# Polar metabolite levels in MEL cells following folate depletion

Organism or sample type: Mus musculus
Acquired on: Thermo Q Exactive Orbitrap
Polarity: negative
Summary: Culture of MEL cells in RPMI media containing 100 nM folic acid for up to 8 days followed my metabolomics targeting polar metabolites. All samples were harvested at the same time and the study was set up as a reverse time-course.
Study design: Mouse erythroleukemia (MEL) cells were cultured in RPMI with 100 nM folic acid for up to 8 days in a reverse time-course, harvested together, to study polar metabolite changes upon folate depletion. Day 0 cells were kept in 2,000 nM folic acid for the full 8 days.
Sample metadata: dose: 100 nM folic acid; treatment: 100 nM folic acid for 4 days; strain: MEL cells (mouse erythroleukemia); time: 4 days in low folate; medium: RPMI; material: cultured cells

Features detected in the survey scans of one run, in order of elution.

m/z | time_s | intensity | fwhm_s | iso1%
164.979 | 434 | 5.2e4 | 46 | -
146.025 | 434 | 4.3e4 | 11 | -
137.025 | 434 | 4.1e4 | 12 | -
408.048 | 434 | 3.8e4 | 11 | -
122.025 | 436 | 4.3e4 | 93 | -
282.085 | 436 | 3.7e4 | 9 | -
142.015 | 436 | 3.4e4 | 28 | -
820.577 | 436 | 3.3e4 | 9 | -
384.098 | 436 | 3.0e4 | 21 | -
128.971 | 436 | 2.6e4 | 11 | -
114.937 | 439 | 1.2e5 | 58 | -
129.014 | 439 | 1.0e5 | 9 | -
256.992 | 439 | 8.3e4 | 76 | -
242.080 | 439 | 6.2e4 | 11 | -
127.898 | 439 | 6.1e4 | 67 | -
131.072 | 439 | 6.0e4 | 60 | -
353.038 | 439 | 4.6e4 | 9 | -
242.177 | 439 | 4.2e4 | 30 | -
138.988 | 439 | 2.8e4 | 25 | -
187.098 | 441 | 1.5e5 | 21 | -
392.037 | 441 | 1.2e5 | 30 | -
297.154 | 441 | 1.2e5 | 88 | -
151.027 | 441 | 8.3e4 | 11 | -
290.100 | 441 | 7.4e4 | 14 | -
389.054 | 441 | 5.4e4 | 18 | -
155.047 | 441 | 5.0e4 | 16 | -
281.016 | 441 | 4.9e4 | 28 | -
123.057 | 441 | 4.3e4 | 9 | -
166.044 | 441 | 4.1e4 | 21 | -
238.128 | 441 | 3.3e4 | 11 | -
140.072 | 441 | 3.1e4 | 11 | -
103.999 | 443 | 2.6e5 | 83 | -
390.037 | 443 | 2.1e5 | 28 | -
213.002 | 443 | 1.9e5 | 67 | -
191.011 | 443 | 1.3e5 | 18 | -
373.023 | 443 | 1.2e5 | 21 | -
126.905 | 443 | 1.2e5 | 11 | -
392.049 | 443 | 1.2e5 | 74 | -
191.028 | 443 | 1.1e5 | 23 | -
125.901 | 443 | 9.3e4 | 21 | -
240.111 | 443 | 7.1e4 | 14 | -
119.067 | 443 | 6.2e4 | 11 | -
238.095 | 443 | 5.3e4 | 11 | -
113.996 | 443 | 5.2e4 | 18 | -
216.033 | 443 | 4.8e4 | 14 | -
371.976 | 443 | 4.4e4 | 34 | -
147.067 | 443 | 4.3e4 | 76 | -
279.063 | 443 | 3.9e4 | 14 | -
185.119 | 443 | 2.7e4 | 14 | -
294.994 | 446 | 4.1e5 | 39 | -
114.060 | 446 | 8.8e4 | 7 | -
164.058 | 446 | 6.9e4 | 28 | -
126.020 | 446 | 4.3e4 | 14 | -
172.047 | 446 | 4.3e4 | 16 | -
166.997 | 446 | 4.2e4 | 23 | -
185.083 | 446 | 4.1e4 | 51 | -
128.971 | 446 | 4.0e4 | 67 | -
213.187 | 446 | 3.6e4 | 16 | -
114.016 | 446 | 3.5e4 | 9 | -
109.041 | 446 | 2.9e4 | 11 | -
192.040 | 446 | 2.4e4 | 14 | -
784.157 | 448 | 4.3e5 | 18 | 31
194.992 | 448 | 3.2e5 | 74 | -
391.573 | 448 | 3.1e5 | 18 | 28
390.050 | 448 | 1.9e5 | 30 | -
293.998 | 448 | 1.7e5 | 18 | -
191.012 | 448 | 1.3e5 | 16 | -
191.030 | 448 | 1.3e5 | 16 | -
217.017 | 448 | 1.3e5 | 28 | -
129.025 | 448 | 1.3e5 | 23 | -
129.024 | 448 | 9.7e4 | 21 | -
115.053 | 448 | 6.5e4 | 9 | -
376.120 | 448 | 6.4e4 | 14 | -
116.061 | 448 | 6.0e4 | 11 | -
284.268 | 448 | 5.9e4 | 83 | -
261.007 | 448 | 5.9e4 | 21 | -
455.099 | 448 | 5.8e4 | 11 | -
248.974 | 448 | 5.2e4 | 67 | -
267.234 | 448 | 4.8e4 | 25 | -
167.058 | 448 | 4.8e4 | 48 | -
205.160 | 448 | 4.7e4 | 16 | -
191.108 | 448 | 4.5e4 | 28 | -
252.995 | 448 | 4.5e4 | 18 | -
129.068 | 448 | 4.4e4 | 28 | -
269.213 | 448 | 4.3e4 | 18 | -
234.043 | 448 | 4.0e4 | 28 | -
227.093 | 448 | 4.0e4 | 61 | -
118.999 | 448 | 3.8e4 | 25 | -
199.062 | 448 | 3.7e4 | 16 | -
129.059 | 448 | 3.7e4 | 46 | -
215.093 | 448 | 3.6e4 | 28 | -
169.088 | 448 | 3.5e4 | 18 | -
191.090 | 448 | 3.5e4 | 14 | -
155.072 | 448 | 3.5e4 | 23 | -
293.013 | 448 | 3.5e4 | 18 | -
393.039 | 448 | 3.3e4 | 16 | -
277.145 | 448 | 3.0e4 | 18 | -
160.026 | 448 | 3.0e4 | 9 | -
176.028 | 448 | 2.6e4 | 11 | -
149.034 | 450 | 6.9e4 | 74 | -
137.987 | 450 | 4.9e4 | 28 | -
128.980 | 450 | 4.2e4 | 53 | -
215.104 | 450 | 4.0e4 | 21 | -
86.025 | 450 | 3.8e4 | 18 | -
154.037 | 450 | 3.6e4 | 9 | -
233.155 | 450 | 3.1e4 | 25 | -
408.049 | 450 | 2.9e4 | 9 | -
85.005 | 450 | 2.8e4 | 9 | -
131.026 | 450 | 2.3e4 | 9 | -
187.109 | 452 | 4.7e4 | 14 | -
170.083 | 452 | 3.1e4 | 16 | -
157.051 | 455 | 5.4e4 | 32 | -
112.041 | 455 | 4.9e4 | 41 | -
140.979 | 455 | 4.9e4 | 69 | -
152.535 | 455 | 4.7e4 | 9 | -
235.122 | 455 | 4.7e4 | 48 | -
163.062 | 455 | 3.3e4 | 11 | -
99.020 | 455 | 2.9e4 | 18 | -
130.931 | 455 | 2.5e4 | 14 | -
135.945 | 457 | 1.9e5 | 88 | -
125.900 | 457 | 1.0e5 | 21 | -
326.189 | 457 | 1.0e5 | 71 | -
423.060 | 457 | 4.3e4 | 30 | -
337.332 | 457 | 3.7e4 | 28 | -
156.067 | 457 | 3.6e4 | 46 | -
216.016 | 457 | 2.9e4 | 9 | -
137.025 | 457 | 2.7e4 | 9 | -
202.049 | 459 | 3.5e5 | 16 | -
116.960 | 459 | 3.0e5 | 81 | -
96.978 | 459 | 3.0e5 | 32 | -
186.087 | 459 | 2.7e5 | 14 | -
420.146 | 459 | 2.6e5 | 30 | 20
348.030 | 459 | 1.8e5 | 67 | -
266.071 | 459 | 7.2e4 | 16 | -
242.042 | 459 | 6.9e4 | 14 | -
372.095 | 459 | 4.8e4 | 11 | -
354.084 | 459 | 4.8e4 | 14 | -
168.051 | 459 | 4.5e4 | 39 | -
302.137 | 459 | 4.1e4 | 16 | -
400.075 | 459 | 4.0e4 | 28 | -
140.072 | 459 | 3.9e4 | 18 | -
140.036 | 459 | 3.6e4 | 12 | -
245.115 | 459 | 3.3e4 | 9 | -
279.234 | 459 | 3.3e4 | 14 | -
325.042 | 459 | 3.3e4 | 32 | -
820.577 | 459 | 3.1e4 | 23 | -
429.153 | 459 | 2.7e4 | 16 | -
192.040 | 459 | 2.4e4 | 14 | -
212.076 | 462 | 2.7e5 | 25 | -
204.088 | 462 | 2.7e5 | 16 | 12
189.091 | 462 | 2.2e5 | 16 | -
261.062 | 462 | 2.0e5 | 21 | -
105.936 | 462 | 8.9e4 | 69 | -
218.023 | 462 | 5.8e4 | 12 | -
433.195 | 462 | 4.1e4 | 21 | -
250.948 | 462 | 4.0e4 | 67 | -
211.035 | 462 | 3.8e4 | 16 | -
176.029 | 462 | 3.1e4 | 12 | -
127.015 | 462 | 3.0e4 | 11 | -
242.221 | 462 | 2.8e4 | 18 | -
88.041 | 464 | 8.4e4 | 83 | -
297.048 | 464 | 8.2e4 | 16 | -
91.022 | 464 | 5.5e4 | 60 | -
162.013 | 464 | 3.4e4 | 9 | -
364.986 | 464 | 3.0e4 | 9 | -
385.053 | 466 | 1.2e5 | 69 | -
160.950 | 466 | 1.0e5 | 76 | -
129.024 | 466 | 8.2e4 | 23 | -
305.033 | 466 | 8.1e4 | 12 | -
138.942 | 466 | 7.1e4 | 69 | -
402.062 | 466 | 6.9e4 | 76 | -
174.017 | 466 | 6.4e4 | 60 | -
341.074 | 466 | 4.7e4 | 12 | -
121.041 | 466 | 4.5e4 | 39 | -
163.113 | 466 | 3.8e4 | 41 | -
354.961 | 466 | 3.4e4 | 16 | -
173.082 | 466 | 3.3e4 | 28 | -
174.041 | 466 | 3.3e4 | 21 | -
191.090 | 466 | 2.9e4 | 16 | -
239.130 | 466 | 2.8e4 | 12 | -
179.057 | 466 | 2.4e4 | 16 | -
95.980 | 469 | 4.2e5 | 37 | -
96.978 | 469 | 2.9e5 | 51 | -
149.046 | 469 | 2.8e5 | 16 | -
170.997 | 469 | 8.8e4 | 48 | -
137.941 | 469 | 8.8e4 | 78 | -
129.015 | 469 | 7.9e4 | 14 | -
125.900 | 469 | 7.1e4 | 12 | -
86.033 | 469 | 5.1e4 | 71 | -
207.013 | 469 | 4.7e4 | 18 | -
166.997 | 469 | 4.0e4 | 35 | -
124.988 | 469 | 3.7e4 | 21 | -
123.057 | 469 | 3.5e4 | 9 | -
117.056 | 469 | 3.4e4 | 25 | -
349.032 | 469 | 3.3e4 | 9 | -
365.056 | 469 | 3.1e4 | 41 | -
175.014 | 469 | 2.9e4 | 14 | -
190.933 | 469 | 2.9e4 | 46 | -
293.035 | 469 | 2.8e4 | 39 | -
213.187 | 469 | 2.7e4 | 21 | -
